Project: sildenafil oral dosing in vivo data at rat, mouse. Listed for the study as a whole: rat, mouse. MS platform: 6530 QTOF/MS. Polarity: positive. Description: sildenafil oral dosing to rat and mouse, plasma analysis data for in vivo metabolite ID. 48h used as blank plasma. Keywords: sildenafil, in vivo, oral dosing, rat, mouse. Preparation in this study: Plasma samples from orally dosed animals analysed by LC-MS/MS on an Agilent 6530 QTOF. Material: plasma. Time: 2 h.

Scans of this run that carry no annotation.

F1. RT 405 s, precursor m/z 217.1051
peak_mz|RelativeIntensity
105.069|100
100.955|98
118.927|60
146.091|58
173.055|51
100.927|45
118.062|41
128.063|40
112.081|40
120.050|35
108.057|30
131.079|30
116.061|24
122.993|24

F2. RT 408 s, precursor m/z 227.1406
peak_mz|RelativeIntensity
100.956|100
100.933|83
109.061|69
123.078|54
116.990|50
162.921|47
105.069|46
109.029|44
130.069|44
116.055|43
108.057|41
107.086|34
108.962|33
128.055|31

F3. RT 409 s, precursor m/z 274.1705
peak_mz|RelativeIntensity
113.056|100
172.962|81
144.918|77
109.064|74
107.086|72
123.081|70
146.959|64
147.118|61
121.098|58
120.053|51
105.072|51
109.963|48
114.981|45
112.080|43

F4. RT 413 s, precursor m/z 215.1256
peak_mz|RelativeIntensity
107.087|100
100.929|81
106.947|69
140.950|59
132.970|58
122.942|50
158.095|46
123.084|42
118.921|41
137.900|39
100.957|38
174.064|36
156.954|36
145.099|34

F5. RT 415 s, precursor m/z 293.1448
peak_mz|RelativeIntensity
240.069|100
138.955|93
109.059|82
206.079|75
139.077|72
126.941|69
163.986|65
119.081|59
114.945|56
149.935|52
200.922|47
131.008|46
164.883|45
136.961|43

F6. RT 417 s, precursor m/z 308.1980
peak_mz|RelativeIntensity
196.129|100
191.827|43
131.051|35
196.178|29
197.135|28
121.080|27
105.065|27
124.067|21
116.044|21
112.039|20
146.043|18
141.920|16
119.089|16
137.098|16

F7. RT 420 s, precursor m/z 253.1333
peak_mz|RelativeIntensity
105.067|100
123.078|93
121.096|89
116.992|70
134.894|49
120.952|47
121.062|42
119.085|41
135.889|41
133.082|38
129.039|36
110.095|34
117.037|33
109.088|32

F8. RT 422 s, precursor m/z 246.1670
peak_mz|RelativeIntensity
109.067|100
107.085|86
119.080|61
122.936|57
123.114|45
113.060|39
165.950|39
192.067|38
108.071|38
132.084|38
108.037|34
112.985|34
121.103|34
100.931|33

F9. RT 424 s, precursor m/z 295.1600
peak_mz|RelativeIntensity
153.068|100
119.010|92
129.060|87
136.932|81
135.006|77
216.886|75
142.937|63
118.917|53
137.106|52
151.066|51
108.040|49
254.135|48
220.092|45
162.830|44

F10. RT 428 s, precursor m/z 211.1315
peak_mz|RelativeIntensity
139.053|100
131.927|90
140.044|73
109.066|69
109.095|61
105.069|60
124.890|53
111.078|50
102.032|46
128.065|43
167.074|42
154.907|41
110.104|40
134.891|36

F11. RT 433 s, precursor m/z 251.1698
peak_mz|RelativeIntensity
104.104|100
116.989|76
121.064|71
102.045|64
117.064|64
175.920|58
120.093|51
130.963|51
119.087|48
152.897|48
115.053|45
134.898|44
144.082|44
128.066|43

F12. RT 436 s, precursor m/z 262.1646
peak_mz|RelativeIntensity
130.070|100
109.065|54
111.045|52
152.900|48
121.095|47
100.929|46
105.064|43
119.058|39
109.096|39
137.049|35
114.954|35
111.079|34
128.993|33
138.092|33

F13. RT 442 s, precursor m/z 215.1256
peak_mz|RelativeIntensity
133.925|100
117.058|66
109.104|61
117.083|60
130.997|50
159.101|49
105.067|47
142.025|44
140.915|43
186.125|39
131.059|38
118.063|37
158.097|35
173.108|30

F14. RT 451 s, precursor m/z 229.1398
peak_mz|RelativeIntensity
100.930|100
152.893|77
134.891|55
121.085|37
119.084|36
137.097|34
194.063|31
134.914|29
110.071|29
199.974|28
104.945|26
122.972|23
109.076|22
171.024|22

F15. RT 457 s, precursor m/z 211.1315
peak_mz|RelativeIntensity
116.995|100
129.068|88
117.066|77
140.052|77
108.082|75
111.060|69
105.071|69
160.964|50
121.064|44
109.067|42
122.103|40
129.930|39
131.046|39
122.964|36

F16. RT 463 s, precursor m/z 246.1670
peak_mz|RelativeIntensity
105.065|100
100.932|90
119.084|80
107.089|69
176.044|66
123.078|62
137.074|39
111.080|39
116.995|35
180.081|28
171.103|28
124.082|27
127.059|26
120.950|25

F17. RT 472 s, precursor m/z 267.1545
peak_mz|RelativeIntensity
105.070|100
120.970|86
139.057|67
138.091|64
125.056|58
108.964|57
197.103|55
134.888|52
137.096|50
120.092|46
146.098|45
152.905|44
123.076|43
120.946|42

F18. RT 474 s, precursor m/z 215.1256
peak_mz|RelativeIntensity
119.080|100
105.066|79
120.956|69
108.958|65
159.099|62
123.087|56
122.939|55
115.052|53
196.040|48
121.096|47
131.071|45
104.959|43
124.865|42
160.067|41

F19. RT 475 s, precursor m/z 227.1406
peak_mz|RelativeIntensity
100.954|100
109.064|86
104.954|54
105.072|48
103.042|39
122.072|39
120.084|36
152.906|34
125.095|31
107.087|28
134.886|24
121.073|22
152.868|22
154.058|20

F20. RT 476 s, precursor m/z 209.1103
peak_mz|RelativeIntensity
105.071|100
103.001|81
116.994|71
105.032|69
120.997|34
134.889|33
116.068|28
148.072|25
117.054|24
144.085|23
102.031|22
109.930|22
107.087|21
109.064|20

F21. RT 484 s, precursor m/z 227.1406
peak_mz|RelativeIntensity
105.070|100
100.930|80
103.057|63
100.954|56
123.080|56
211.067|35
112.082|34
148.079|34
120.952|30
156.045|29
122.929|28
134.894|28
109.067|27
119.094|26

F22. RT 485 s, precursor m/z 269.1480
peak_mz|RelativeIntensity
109.063|100
152.904|100
130.912|96
119.083|78
105.069|77
123.077|76
121.099|69
178.072|64
111.044|61
132.897|61
162.133|58
119.014|50
173.090|47
137.061|47

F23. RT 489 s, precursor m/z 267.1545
peak_mz|RelativeIntensity
105.071|100
195.077|65
107.080|54
116.993|46
131.081|45
107.044|41
123.082|39
151.044|37
100.926|37
123.991|36
111.041|36
112.965|34
102.983|34
189.997|29

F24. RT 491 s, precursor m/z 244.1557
peak_mz|RelativeIntensity
105.071|100
123.082|66
107.084|46
111.041|45
140.952|39
135.083|33
103.057|30
197.075|29
127.861|27
142.084|27
131.087|25
120.961|24
153.069|22
143.921|22

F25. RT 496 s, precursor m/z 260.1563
peak_mz|RelativeIntensity
107.045|100
122.948|90
109.098|62
105.068|60
123.075|59
107.081|46
121.098|43
119.084|39
149.127|36
106.081|34
161.099|32
121.063|32
164.104|31
118.933|26

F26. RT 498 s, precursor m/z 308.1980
peak_mz|RelativeIntensity
196.140|100
135.006|60
174.012|47
113.061|40
170.079|37
130.976|36
128.940|34
197.139|33
170.104|27
306.098|26
175.850|26
114.945|25
242.797|25
118.914|25

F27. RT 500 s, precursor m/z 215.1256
peak_mz|RelativeIntensity
123.082|100
122.940|68
138.917|43
100.930|36
105.068|34
144.073|32
138.959|31
107.048|28
139.074|27
174.129|24
128.062|22
108.046|20
113.015|19
123.144|18

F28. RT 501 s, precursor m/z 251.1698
peak_mz|RelativeIntensity
130.991|100
105.072|77
103.050|68
128.055|53
104.959|53
123.075|50
152.896|46
122.058|46
135.093|42
111.078|40
161.093|39
118.919|35
187.067|32
106.069|31

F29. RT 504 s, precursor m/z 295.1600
peak_mz|RelativeIntensity
114.951|100
136.930|96
161.030|75
100.927|75
107.082|72
201.082|61
132.929|57
152.974|57
193.072|55
111.106|53
191.074|50
109.065|45
203.103|45
107.016|44

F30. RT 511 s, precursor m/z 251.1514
peak_mz|RelativeIntensity
105.067|100
121.090|84
107.074|75
124.088|62
118.917|62
123.071|54
113.015|48
175.109|44
109.070|42
112.112|38
131.077|38
143.067|38
108.962|38
134.887|37
